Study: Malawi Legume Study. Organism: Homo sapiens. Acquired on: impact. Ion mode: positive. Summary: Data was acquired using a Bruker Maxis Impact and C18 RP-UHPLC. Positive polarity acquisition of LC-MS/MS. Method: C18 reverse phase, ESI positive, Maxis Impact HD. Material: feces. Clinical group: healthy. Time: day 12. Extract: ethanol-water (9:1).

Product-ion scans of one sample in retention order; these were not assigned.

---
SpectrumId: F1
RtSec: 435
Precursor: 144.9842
mz_array: [121.9659, 123.9635, 131.9596, 144.9821]
intensity_array: [100, 4, 11, 24]

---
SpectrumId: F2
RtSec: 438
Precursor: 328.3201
mz_array: [85.0629, 136.0055, 149.0602, 152.0124, 184.0700, 188.0782, 189.0065, 240.1678, 277.0572, 312.1848]
intensity_array: [100, 93, 74, 79, 63, 63, 72, 74, 70, 67]

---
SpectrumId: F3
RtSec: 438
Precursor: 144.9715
mz_array: [121.9660, 122.9648, 123.9598, 131.9605]
intensity_array: [100, 4, 5, 12]

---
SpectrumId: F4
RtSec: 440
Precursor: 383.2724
mz_array: [146.0928, 237.1147, 253.0872, 285.1774, 312.1742, 354.9354, 363.3071, 367.0610, 381.1417, 383.2755]
intensity_array: [5, 6, 7, 7, 7, 9, 5, 5, 19, 100]

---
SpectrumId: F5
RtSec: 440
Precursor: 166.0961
mz_array: [81.0427, 83.0581, 107.0600, 124.0877, 125.0837, 125.9859, 137.8351, 145.0204, 148.0889, 166.0972]
intensity_array: [5, 6, 5, 100, 15, 5, 6, 5, 6, 75]

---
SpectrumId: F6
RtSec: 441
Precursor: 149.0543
mz_array: [105.0336, 124.9623, 130.9321]
intensity_array: [100, 21, 14]

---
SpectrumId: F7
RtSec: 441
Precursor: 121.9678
mz_array: [116.9690, 121.9654]
intensity_array: [5, 100]

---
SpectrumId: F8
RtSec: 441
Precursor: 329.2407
mz_array: [80.9408, 82.0729, 87.0467, 124.0820, 149.0601, 171.1175, 183.0646, 291.1938, 313.2791, 327.1666]
intensity_array: [6, 6, 8, 8, 100, 6, 9, 6, 10, 6]

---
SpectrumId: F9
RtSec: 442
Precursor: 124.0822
mz_array: [83.0597, 107.0602, 116.9707]
intensity_array: [73, 100, 26]

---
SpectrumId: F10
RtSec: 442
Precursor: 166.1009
mz_array: [81.0418, 84.9597, 106.0668, 107.0510, 124.0881, 125.0838, 125.1139, 148.0734, 164.0829, 166.0982]
intensity_array: [5, 4, 4, 5, 61, 17, 5, 4, 6, 100]

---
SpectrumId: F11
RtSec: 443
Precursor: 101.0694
mz_array: [97.9952, 101.0711]
intensity_array: [6, 100]

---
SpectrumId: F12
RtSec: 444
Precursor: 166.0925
mz_array: [84.9597, 106.0391, 124.0864, 125.0797, 125.1019, 138.1036, 142.9736, 147.0904, 148.0643]
intensity_array: [10, 4, 100, 14, 4, 4, 4, 4, 3]

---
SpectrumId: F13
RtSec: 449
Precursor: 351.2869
mz_array: [112.8488, 146.9922, 151.0988, 164.9284, 231.0649, 246.2064, 266.0851, 331.2993, 349.1766, 351.2891]
intensity_array: [5, 6, 5, 6, 7, 5, 7, 6, 14, 100]

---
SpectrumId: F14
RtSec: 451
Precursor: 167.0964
mz_array: [85.0406, 120.9803, 124.0651, 124.0852, 125.0735, 125.0918, 149.0678, 150.0684, 151.0127, 167.1004]
intensity_array: [22, 19, 21, 83, 22, 47, 29, 62, 30, 100]

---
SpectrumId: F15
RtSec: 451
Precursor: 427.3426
mz_array: [80.9484, 85.0300, 101.0747, 153.9949, 165.0898, 302.2084, 359.0615, 381.2886, 425.3252, 427.3395]
intensity_array: [6, 6, 7, 6, 11, 6, 8, 9, 6, 100]

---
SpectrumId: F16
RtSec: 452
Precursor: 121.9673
mz_array: [119.0294, 121.9652]
intensity_array: [11, 100]

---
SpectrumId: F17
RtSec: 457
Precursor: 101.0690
mz_array: [84.0918, 88.0245, 101.0706]
intensity_array: [7, 4, 100]

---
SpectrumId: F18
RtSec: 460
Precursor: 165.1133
mz_array: [83.0622, 107.0598, 109.0744, 122.0664, 124.0878, 125.0843, 139.0850, 149.0716, 163.0960, 165.1117]
intensity_array: [17, 6, 5, 5, 100, 25, 8, 9, 11, 51]

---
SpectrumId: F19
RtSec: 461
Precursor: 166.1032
mz_array: [84.0435, 107.0550, 108.0996, 109.0819, 123.0908, 124.0872, 125.0776, 148.0893, 149.0711, 149.1138]
intensity_array: [14, 4, 8, 4, 5, 100, 22, 4, 8, 7]

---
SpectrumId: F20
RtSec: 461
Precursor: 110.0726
mz_array: [79.0022, 86.0059, 88.0042, 96.0060, 97.0089, 106.0147, 110.0693]
intensity_array: [15, 8, 16, 11, 100, 24, 66]

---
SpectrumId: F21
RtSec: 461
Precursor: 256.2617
mz_array: [85.0967, 103.0723, 149.1268, 153.1242, 201.0807, 215.1026, 215.1266, 219.2184, 233.8916, 256.2605]
intensity_array: [7, 8, 9, 8, 7, 7, 9, 7, 11, 100]

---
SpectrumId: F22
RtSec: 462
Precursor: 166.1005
mz_array: [82.0258, 83.0622, 120.0781, 124.0863, 125.0858, 148.0876, 149.0765]
intensity_array: [4, 3, 4, 100, 7, 9, 5]

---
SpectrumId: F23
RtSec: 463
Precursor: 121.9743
mz_array: [82.0532, 83.0601]
intensity_array: [100, 60]

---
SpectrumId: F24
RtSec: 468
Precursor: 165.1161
mz_array: [84.0470, 107.0612, 123.0909, 124.0873, 137.1030, 148.0843, 148.1101, 149.0699]
intensity_array: [7, 7, 6, 100, 7, 20, 5, 11]

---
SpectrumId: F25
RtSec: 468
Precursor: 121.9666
mz_array: [100.0176, 118.0335, 119.0112, 121.9663]
intensity_array: [8, 10, 16, 100]

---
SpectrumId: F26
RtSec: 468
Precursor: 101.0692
mz_array: [75.0404, 82.0651, 83.0818, 101.0717]
intensity_array: [7, 5, 5, 100]

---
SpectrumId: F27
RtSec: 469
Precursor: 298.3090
mz_array: [109.0926, 126.0602, 147.1142, 199.1134, 256.2617, 257.2768, 263.1567, 272.1253, 296.1645, 298.3126]
intensity_array: [8, 8, 8, 9, 25, 7, 8, 10, 12, 100]

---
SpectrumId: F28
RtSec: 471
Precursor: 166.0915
mz_array: [81.0431, 84.0568, 96.0702, 107.0583, 121.0801, 124.0868, 125.0848, 148.0851, 150.0651, 151.0146]
intensity_array: [7, 9, 4, 9, 4, 100, 6, 13, 7, 5]

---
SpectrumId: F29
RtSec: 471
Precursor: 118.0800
mz_array: [75.9425, 76.9336, 92.9486, 94.9458]
intensity_array: [49, 77, 45, 100]

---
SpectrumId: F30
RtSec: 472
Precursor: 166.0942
mz_array: [82.0614, 83.0608, 84.0450, 107.0602, 123.0874, 124.0873, 125.0736, 125.1001, 142.9643, 148.0835]
intensity_array: [5, 5, 4, 16, 9, 100, 13, 9, 5, 6]

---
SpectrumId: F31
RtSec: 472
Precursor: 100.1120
mz_array: [98.0102, 100.1136]
intensity_array: [100, 77]

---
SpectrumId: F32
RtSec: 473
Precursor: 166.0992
mz_array: [80.9525, 82.0254, 83.0596, 84.0452, 123.0934, 124.0866, 125.0849, 126.0717, 148.0872, 166.0972]
intensity_array: [3, 3, 4, 5, 3, 76, 9, 3, 12, 100]

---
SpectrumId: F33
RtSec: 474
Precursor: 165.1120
mz_array: [83.0593, 106.0410, 107.0655, 123.0950, 124.0165, 124.0866, 125.0773, 126.0812, 148.0818, 163.0898]
intensity_array: [19, 8, 6, 7, 8, 100, 6, 6, 12, 9]

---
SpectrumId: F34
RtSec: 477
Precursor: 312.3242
mz_array: [105.0330, 110.0998, 136.0877, 149.0591, 182.1028, 184.8780, 267.1456, 270.2783, 299.1389, 312.3282]
intensity_array: [19, 8, 7, 100, 7, 7, 9, 21, 9, 67]

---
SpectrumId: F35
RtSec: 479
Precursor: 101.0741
mz_array: [83.0883, 84.0887, 98.0115, 101.0706]
intensity_array: [11, 4, 8, 100]

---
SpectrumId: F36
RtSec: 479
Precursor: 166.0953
mz_array: [83.0619, 84.0435, 107.0583, 123.0902, 124.0862, 125.0751, 127.0522, 148.0781, 150.0601, 166.0979]
intensity_array: [9, 6, 3, 7, 79, 11, 3, 5, 4, 100]

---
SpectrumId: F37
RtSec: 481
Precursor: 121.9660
mz_array: [81.0709, 83.0613, 95.0631, 98.9529, 100.0153, 100.9438, 105.9535, 116.9684, 120.0061, 121.9659]
intensity_array: [6, 7, 6, 4, 6, 7, 4, 4, 4, 100]

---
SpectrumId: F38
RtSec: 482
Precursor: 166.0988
mz_array: [109.0665, 124.0866, 125.0886, 148.0812, 166.0977]
intensity_array: [3, 100, 12, 4, 74]

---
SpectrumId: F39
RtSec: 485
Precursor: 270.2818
mz_array: [83.0790, 84.0834, 142.0465, 160.0875, 212.1000, 215.1307, 230.1370, 231.1229, 253.2737, 270.2791]
intensity_array: [4, 7, 5, 5, 6, 4, 7, 5, 4, 100]

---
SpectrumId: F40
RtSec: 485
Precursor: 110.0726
mz_array: [79.0000, 82.9370, 83.0637, 87.9983, 97.0091, 106.0148, 107.0017, 110.0697]
intensity_array: [8, 5, 7, 14, 41, 29, 10, 100]

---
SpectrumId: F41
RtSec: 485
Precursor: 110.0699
mz_array: [82.9386, 83.0607, 86.0080, 97.0093, 98.9484, 106.0157, 110.0716]
intensity_array: [5, 5, 8, 40, 4, 41, 100]

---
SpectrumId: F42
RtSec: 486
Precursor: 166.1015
mz_array: [83.0613, 85.0434, 121.0807, 124.0554, 124.0859, 125.0742, 127.0509, 138.0549, 148.0754, 149.0712]
intensity_array: [10, 4, 6, 4, 100, 13, 4, 4, 7, 8]

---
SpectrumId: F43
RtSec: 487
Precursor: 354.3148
mz_array: [93.0352, 95.0885, 102.0556, 160.1187, 172.0846, 183.0666, 211.9731, 331.3023, 352.3618, 354.3161]
intensity_array: [58, 24, 30, 30, 28, 29, 37, 100, 32, 81]

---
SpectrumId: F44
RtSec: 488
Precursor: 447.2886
mz_array: [134.0764, 187.0380, 225.0770, 242.9196, 379.2093, 389.1681, 391.3763, 404.8994, 445.2357, 447.2932]
intensity_array: [7, 56, 9, 9, 8, 10, 8, 9, 50, 100]

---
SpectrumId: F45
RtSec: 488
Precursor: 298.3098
mz_array: [85.1026, 158.0241, 159.1157, 184.8864, 193.9859, 210.1126, 255.0952, 255.1405, 259.0881, 298.3077]
intensity_array: [7, 8, 6, 8, 6, 6, 8, 6, 7, 100]

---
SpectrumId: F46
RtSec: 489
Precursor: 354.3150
mz_array: [77.0035, 107.0302, 125.1364, 144.0897, 179.9647, 184.8936, 239.0427, 313.2872, 331.2995, 332.2963]
intensity_array: [27, 17, 28, 17, 16, 14, 14, 18, 100, 26]

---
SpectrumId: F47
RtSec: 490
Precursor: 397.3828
mz_array: [148.1186, 207.2051, 268.8786, 288.2984, 294.3105, 337.1066, 338.1106, 395.1151, 395.3289, 397.3855]
intensity_array: [28, 22, 22, 21, 35, 42, 39, 23, 22, 100]

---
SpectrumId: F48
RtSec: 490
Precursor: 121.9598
mz_array: [98.9403]
intensity_array: [100]

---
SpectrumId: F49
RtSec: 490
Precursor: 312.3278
mz_array: [105.0325, 149.0595, 160.9901, 161.0603, 168.0387, 220.8473, 238.1294, 270.2803, 275.2032, 312.3271]
intensity_array: [13, 100, 9, 9, 7, 7, 8, 14, 7, 28]

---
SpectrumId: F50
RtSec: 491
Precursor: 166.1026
mz_array: [83.0599, 84.0436, 86.0140, 107.0582, 124.0858, 125.0716, 126.0677]
intensity_array: [6, 5, 3, 5, 100, 3, 4]

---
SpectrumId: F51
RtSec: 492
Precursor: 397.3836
mz_array: [98.1077, 109.0955, 161.1334, 236.9955, 326.7915, 336.3015, 337.1034, 350.2580, 395.4522, 397.3856]
intensity_array: [14, 15, 13, 14, 11, 14, 17, 11, 13, 100]

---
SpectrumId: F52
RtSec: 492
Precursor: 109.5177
mz_array: [88.0039, 93.0447, 97.0083, 98.0002, 100.0099, 100.9042, 106.0117]
intensity_array: [100, 57, 59, 33, 34, 35, 40]

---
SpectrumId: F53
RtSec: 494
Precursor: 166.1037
mz_array: [81.0421, 83.0635, 85.0395, 122.0566, 124.0860, 125.0729, 125.0894, 126.0635, 141.0674, 148.0817]
intensity_array: [4, 7, 3, 5, 100, 7, 14, 4, 4, 9]

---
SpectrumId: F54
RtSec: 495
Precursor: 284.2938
mz_array: [80.9489, 85.1019, 137.0625, 185.1034, 202.1675, 215.1180, 257.8860, 261.8967, 267.1094, 284.2966]
intensity_array: [6, 9, 7, 6, 6, 9, 6, 11, 6, 100]

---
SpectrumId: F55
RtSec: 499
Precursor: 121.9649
mz_array: [93.0120, 121.9653]
intensity_array: [3, 100]

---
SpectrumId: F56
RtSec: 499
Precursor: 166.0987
mz_array: [83.0593, 84.0449, 107.0595, 124.0873, 125.0803, 148.0843, 149.0755, 166.0990]
intensity_array: [7, 6, 4, 100, 13, 4, 5, 97]

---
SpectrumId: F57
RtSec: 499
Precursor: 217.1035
mz_array: [80.9492, 82.9446, 90.9784, 148.0144, 150.1056, 158.0684, 199.1359, 201.1273, 201.9597, 217.1048]
intensity_array: [12, 4, 8, 4, 7, 4, 4, 4, 7, 100]

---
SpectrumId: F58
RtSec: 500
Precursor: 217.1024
mz_array: [80.9501, 117.0568, 147.0897, 148.0942, 169.9492, 200.0805, 215.1181, 217.1037]
intensity_array: [15, 8, 9, 8, 7, 6, 6, 100]

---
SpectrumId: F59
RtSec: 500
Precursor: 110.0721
mz_array: [78.9982, 88.0036, 97.0100, 106.0166, 110.0702]
intensity_array: [6, 6, 17, 27, 100]

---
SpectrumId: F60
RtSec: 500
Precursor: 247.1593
mz_array: [124.0869, 125.0888, 148.0919, 160.0910, 188.0824, 189.1154, 190.0903, 203.9929, 224.9867, 231.1181]
intensity_array: [100, 9, 8, 6, 5, 10, 4, 5, 3, 5]
